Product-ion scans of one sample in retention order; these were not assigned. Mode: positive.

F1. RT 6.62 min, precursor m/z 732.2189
86.0984;1
124.9996;3
184.0728;100
185.0750;9
590.5198;4
591.5247;7
714.6056;2
730.2626;1

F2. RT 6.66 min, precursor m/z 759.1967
125.0001;2
184.0733;100
185.0748;16
186.0776;3
605.5387;4
605.5630;4
698.4833;2
723.4916;2
724.5073;2
734.5742;5
735.5751;5
740.6042;2
756.5499;7
757.5515;4

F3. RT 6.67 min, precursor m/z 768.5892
184.0734;14
579.5366;1
627.5347;56
760.5853;3
768.5803;100

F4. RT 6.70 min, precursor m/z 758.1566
124.9993;2
184.0727;100
185.0744;7
339.2912;2
733.6268;2
739.6072;1
755.6026;2
756.1404;1

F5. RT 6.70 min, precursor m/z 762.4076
86.0973;3
124.9995;7
184.0722;100
185.0749;51
186.0765;27
497.3419;2
498.3429;2
760.1545;11

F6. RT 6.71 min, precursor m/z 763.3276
124.9999;3
184.0729;100
185.0759;43
186.0772;28
187.0798;3
761.1524;5

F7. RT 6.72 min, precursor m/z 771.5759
184.0728;18
185.0758;2
250.2539;2
262.2530;9
263.2545;7
561.5443;4
572.5421;5
573.5403;27
575.5597;3
590.5468;6
591.5519;32
599.4957;3
609.5674;3
628.5379;1
630.5464;4
723.4996;4
752.6171;2
753.6073;100
760.5819;28
761.5827;2

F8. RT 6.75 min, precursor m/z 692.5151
184.0729;1
239.2368;2
551.5026;100
577.5190;23
692.5203;65

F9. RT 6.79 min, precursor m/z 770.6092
184.0723;20
250.2520;1
262.2524;9
328.3162;1
560.5334;3
572.5372;17
574.5496;2
590.5458;21
608.5576;2
627.5350;9
628.5305;17
629.5386;100
752.5969;56

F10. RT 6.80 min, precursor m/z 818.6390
184.0722;12
633.5695;1
677.5490;11
760.5817;100

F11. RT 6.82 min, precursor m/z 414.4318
310.3450;10
312.3622;25
328.3564;16
396.4227;27
414.4285;100

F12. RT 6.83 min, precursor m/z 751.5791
119.0856;2
203.1802;5
204.1841;2
269.2246;2
270.2299;3
292.3000;3
293.3021;3
361.2743;76
362.2777;100
387.2856;3
388.2912;4
390.2778;67
391.2814;58
464.3137;3
465.3159;3
484.2869;7
485.2857;11
609.5231;6
610.5286;76
733.5332;10
749.1545;4

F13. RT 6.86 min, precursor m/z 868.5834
184.0733;9
683.5946;24
727.5638;9
810.5996;100

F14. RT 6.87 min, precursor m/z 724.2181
119.0870;4
131.0877;3
133.1019;6
161.1301;2
203.1786;5
245.2281;2
266.2777;4
269.2249;3
269.2376;2
279.2665;12
361.2742;100
363.1105;2
364.2578;60
438.2946;2
484.2764;6
581.5293;2
583.5124;35
583.5630;5
706.5120;3

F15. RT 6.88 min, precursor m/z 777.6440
184.0735;100
185.0757;4
361.2727;48
362.2755;48
387.2896;36
388.2941;53
389.3035;9
390.2832;25
391.2797;18
416.2923;28
417.2953;28
484.2877;4
485.2829;5
592.5735;35
635.5385;5
636.5386;85
719.5756;4
759.5573;9

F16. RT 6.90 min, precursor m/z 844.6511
184.0737;11
417.3358;2
659.5963;64
703.5658;33
761.5853;1
786.6004;100

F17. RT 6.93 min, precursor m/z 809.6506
124.9996;1
184.0740;29
626.5220;2
750.5086;2
791.6328;1
809.6489;100

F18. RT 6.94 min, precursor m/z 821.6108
184.0732;7
185.0783;1
633.5741;1
634.5805;5
635.5851;4
636.5902;15
652.5337;1
678.5524;4
679.5584;4
680.5640;38
762.5958;1
763.5926;5
821.6065;100

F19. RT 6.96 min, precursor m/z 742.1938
146.9801;10
184.0670;6
184.0791;7
264.2668;17
269.2276;9
278.2776;14
287.2336;8
362.2712;15
421.2825;9
537.4990;5
537.5285;15
544.5311;5
544.5591;7
561.5483;10
562.5486;29
562.5638;14
580.5690;8
601.5017;41
601.5275;73
601.5608;23
603.5245;13
627.5146;43
627.5416;100
683.4906;85
724.6140;43
724.6552;3
725.4685;9

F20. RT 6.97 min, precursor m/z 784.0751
124.9989;4
146.9794;6
166.0621;3
184.0737;100
185.0724;4
186.0747;3
262.2584;4
586.5682;7
599.5095;8
600.5297;11
601.5394;5
603.6078;7
604.5493;6
604.5895;3
627.5330;4
628.5305;16
628.5527;4
641.5502;6
642.5572;24
724.5117;12
725.4780;6
752.5795;5
765.6514;16
766.6044;38
766.6373;3
766.6613;5
774.5882;10
774.6038;22

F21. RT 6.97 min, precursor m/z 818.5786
184.0737;5
352.2874;1
633.5814;100
677.5504;42
760.5854;29
818.5848;75

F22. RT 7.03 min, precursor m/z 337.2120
59.0636;100
254.1551;6
279.0962;19

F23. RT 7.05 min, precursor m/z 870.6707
184.0728;3
352.2853;1
685.6115;100
812.6129;29

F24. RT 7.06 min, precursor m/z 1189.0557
289.1480;8
588.3224;3
713.4037;4
803.4059;3
831.0341;3
887.5680;3
937.0974;7
993.6537;8
1014.5521;3
1050.1857;4
1050.6997;4
1087.3402;5
1087.6705;9
1120.3607;27
1120.6910;32
1123.7310;5
1139.3643;5
1139.6836;3
1139.7229;3
1173.2572;10
1173.7411;3
1173.7853;3
1177.7152;9
1178.0393;8
1183.3760;75
1183.7161;100
1184.0590;6
1189.0565;6

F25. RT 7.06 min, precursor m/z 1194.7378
289.1519;7
588.3124;3
713.4063;3
831.0138;3
887.5826;3
937.1006;3
993.6462;6
994.1601;4
1050.1884;7
1050.6967;3
1087.3408;6
1087.6724;7
1120.3632;18
1120.6973;30
1123.7185;3
1139.3639;4
1139.7034;4
1173.2455;3
1173.2799;3
1173.7356;3
1173.7745;3
1178.0361;7
1183.3855;54
1183.7173;100
1184.0571;7
1189.0466;7
1189.4001;12
1194.7471;4

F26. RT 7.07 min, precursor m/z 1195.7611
289.1536;3
888.0865;3
903.4792;4
937.6240;2
938.1235;3
1050.7045;2
1051.1682;2
1051.7045;3
1087.9933;4
1088.3403;4
1088.3710;2
1088.6746;3
1121.0312;8
1121.3633;30
1121.6990;10
1121.7335;3
1124.2203;3
1124.7405;5
1140.3713;6
1140.7128;3
1174.7516;5
1178.7183;9
1184.0618;4
1184.3894;100
1184.7223;56
1190.0564;12
1190.3956;7
1195.7654;4

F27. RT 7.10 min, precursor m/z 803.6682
102.1304;4
184.0725;66
185.0785;20
313.2832;13
339.2881;19
364.2552;18
364.2885;5
387.2748;5
388.2935;10
390.2800;14
391.2793;5
413.2799;5
413.3092;13
414.3112;13
416.3139;7
523.3671;7
561.5217;10
561.5502;6
662.5761;22
702.5424;100
743.4982;7
744.5970;5
745.5948;60
746.5803;10
746.6175;9
757.6197;5
785.6263;15
801.0826;11

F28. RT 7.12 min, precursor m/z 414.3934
58.0691;5
338.3764;100
396.4468;11
414.3962;49

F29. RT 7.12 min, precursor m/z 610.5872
59.0633;18
252.2680;4
264.2683;17
282.2781;3
311.2584;1
312.2619;1
313.2600;1
337.2723;1
338.2796;1
339.2763;1
534.5220;4
534.5494;1
552.5268;1
562.5553;3
574.5510;12
575.4928;5
592.5646;37
593.4991;1
610.5848;100

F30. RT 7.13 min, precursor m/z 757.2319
184.0724;9
253.2706;9
264.2696;34
265.2697;25
266.2712;25
267.2680;16
330.3248;7
389.3214;9
564.5624;21
565.5566;26
574.5568;13
575.5367;8
575.5684;20
576.5586;100
577.5671;39
577.5856;22
578.5840;14
579.5754;16
588.5505;9
592.5533;10
593.5721;20
594.5835;25
595.5702;27
595.5961;9
614.5730;7
615.5642;15
616.5567;15
698.4721;8

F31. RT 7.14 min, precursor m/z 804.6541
184.0727;11
619.5656;4
703.5434;3
746.6019;100
804.6545;22

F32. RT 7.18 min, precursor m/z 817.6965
116.1440;2
184.0730;29
339.2809;3
340.2938;3
391.2882;2
465.3448;2
574.5547;6
576.5726;3
589.5449;4
592.5732;2
620.5859;3
632.5707;10
633.5573;3
633.5880;6
676.5287;2
729.5697;4
730.5461;6
730.5697;8
730.6025;2
754.6063;8
757.4977;2
759.6390;100
772.6476;2
782.6243;5
782.6568;7
799.6574;3
800.6264;3
800.6605;4

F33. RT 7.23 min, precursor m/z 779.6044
292.2985;2
387.2867;2
389.3044;50
390.3066;75
391.2802;22
512.3095;3
513.3167;5
637.5565;7
638.5592;100
761.5742;3
777.0972;2

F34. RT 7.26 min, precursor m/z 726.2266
135.1225;2
164.0151;3
247.2460;2
290.2976;2
303.2654;2
308.2928;3
335.2651;3
337.2677;11
337.2836;10
339.2885;100
363.2911;5
364.2567;7
388.2630;38
390.2794;18
446.3132;3
462.2961;11
563.5513;4
585.5203;44
593.5214;2
628.5873;3
683.4866;8
724.2355;5

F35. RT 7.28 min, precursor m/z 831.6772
184.0726;100
339.2959;4
340.2948;4
465.3434;17
633.6297;9
646.5898;9
647.5820;4
647.6079;8
650.6147;9
650.6647;4
651.6506;42
651.6960;5
668.6609;12
669.6584;76
728.5593;7
729.5624;4
730.5375;9
730.5763;23
772.6273;7
773.6053;8
773.6401;27
788.6110;26
788.6361;5
796.6812;6
813.6690;12
813.6968;9
814.6802;4
829.0303;7

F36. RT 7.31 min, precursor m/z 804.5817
184.0708;2
387.2946;1
388.2499;1
389.3061;13
390.2789;3
415.3192;7
416.2909;6
417.3399;3
512.3113;1
512.3301;1
538.3247;1
580.5201;1
580.5454;1
605.5382;1
619.5588;2
619.5880;1
663.5658;11
689.6519;1
746.6017;5
786.5817;1
787.6530;1
802.0227;1
804.5856;100

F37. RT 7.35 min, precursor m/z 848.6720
184.0734;13
185.0770;2
789.6226;13
790.6210;100
848.6625;69

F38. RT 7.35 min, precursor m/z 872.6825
184.0738;12
686.6150;2
687.6266;25
731.6022;1
788.6214;2
789.6190;12
814.6300;100

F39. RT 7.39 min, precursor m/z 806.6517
184.0733;100
185.0763;11
262.2524;8
264.2686;18
391.2802;4
416.3262;5
417.3278;4
614.5882;9
626.5868;67
628.6029;10
644.5954;17
665.5817;14
804.0866;4

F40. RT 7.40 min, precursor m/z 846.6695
184.0733;6
352.2842;1
661.6108;100
705.5789;3
788.6147;60

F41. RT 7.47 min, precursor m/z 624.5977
59.0631;9
236.2450;1
238.2464;1
238.2545;1
250.2500;5
252.2631;5
264.2690;19
278.2838;1
282.2776;3
327.2526;2
337.2840;2
342.3406;1
353.2496;1
353.2719;2
379.2814;2
407.3307;1
519.4250;1
519.4500;1
547.4755;2
548.5142;1
548.5455;4
576.5742;8
588.5676;19
588.6065;2
589.5381;1
606.5829;56
607.3926;2
624.6033;100

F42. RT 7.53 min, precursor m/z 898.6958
184.0722;4
352.2812;1
713.6425;100
840.6462;21

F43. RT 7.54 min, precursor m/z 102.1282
53.0069;1
53.0111;1
57.0737;1
58.0670;2
58.0787;3
60.0480;100
60.0848;23
61.0678;1
72.0869;1
74.1012;3
84.0818;2
102.1294;95

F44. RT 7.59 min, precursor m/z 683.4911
440.2028;2
441.2090;3
442.2120;2
496.2672;5
497.2715;13
498.2745;12
552.3300;4
553.3334;13
554.3364;18
608.3906;1
609.3961;13
610.3992;34
665.4569;9
666.4609;100
683.4876;13

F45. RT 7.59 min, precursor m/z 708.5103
383.1384;1
439.2003;4
495.2632;15
551.3280;21
607.3894;31
663.4517;64
708.5095;100

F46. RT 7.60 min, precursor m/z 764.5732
101.1080;1
102.1283;31
184.0720;3
185.0754;1
262.2535;1
439.2018;3
495.2651;14
551.3272;20
579.5311;1
607.3904;30
663.4529;84
762.1368;1
764.5708;100

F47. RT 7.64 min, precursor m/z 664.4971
327.0734;3
328.0805;2
383.1390;4
384.1449;5
439.2030;10
440.2064;18
495.2648;31
496.2685;59
551.3276;23
552.3302;74
607.3907;16
608.3929;100
662.3307;1

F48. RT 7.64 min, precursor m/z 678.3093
59.0658;5
59.0706;8
291.2359;17
309.2870;23
440.2047;14
495.2653;22
496.2645;100
551.3286;23
661.4120;26
661.4460;89

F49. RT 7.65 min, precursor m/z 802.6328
184.0734;14
252.2704;1
253.2730;1
264.2679;5
265.2720;5
266.2749;1
339.2887;3
341.3031;4
591.5981;1
592.5959;3
602.5853;2
603.5887;6
604.5927;17
605.5495;9
606.6110;2
620.5958;3
621.5998;6
622.6046;24
623.5616;2
640.6214;11
759.5279;2
782.6537;1
783.6528;2
784.6550;66
802.6427;100

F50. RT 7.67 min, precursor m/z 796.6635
184.0751;3
250.2528;3
262.2517;3
264.2682;11
282.2769;1
586.5950;1
598.5884;10
600.6078;1
616.6023;34
634.6089;4
655.5657;11
737.5489;2
778.6502;90
796.6568;100

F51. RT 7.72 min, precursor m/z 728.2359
121.1039;2
135.1140;1
265.2570;2
292.3045;4
305.2791;3
305.2969;2
308.2992;1
337.2820;2
339.2903;100
390.2754;48
392.2999;2
419.2491;3
446.3056;2
462.2957;6
462.3174;2
464.3167;3
495.2651;2
569.5065;5
587.5405;25
687.4248;1
687.4517;4
710.5342;5
710.5633;1
710.6005;3

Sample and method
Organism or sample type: Mus musculus
Sample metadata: treatment: high-fat diet; material: dorsal root ganglia; time: 24 weeks of age; strain: C57BL/6
Dataset: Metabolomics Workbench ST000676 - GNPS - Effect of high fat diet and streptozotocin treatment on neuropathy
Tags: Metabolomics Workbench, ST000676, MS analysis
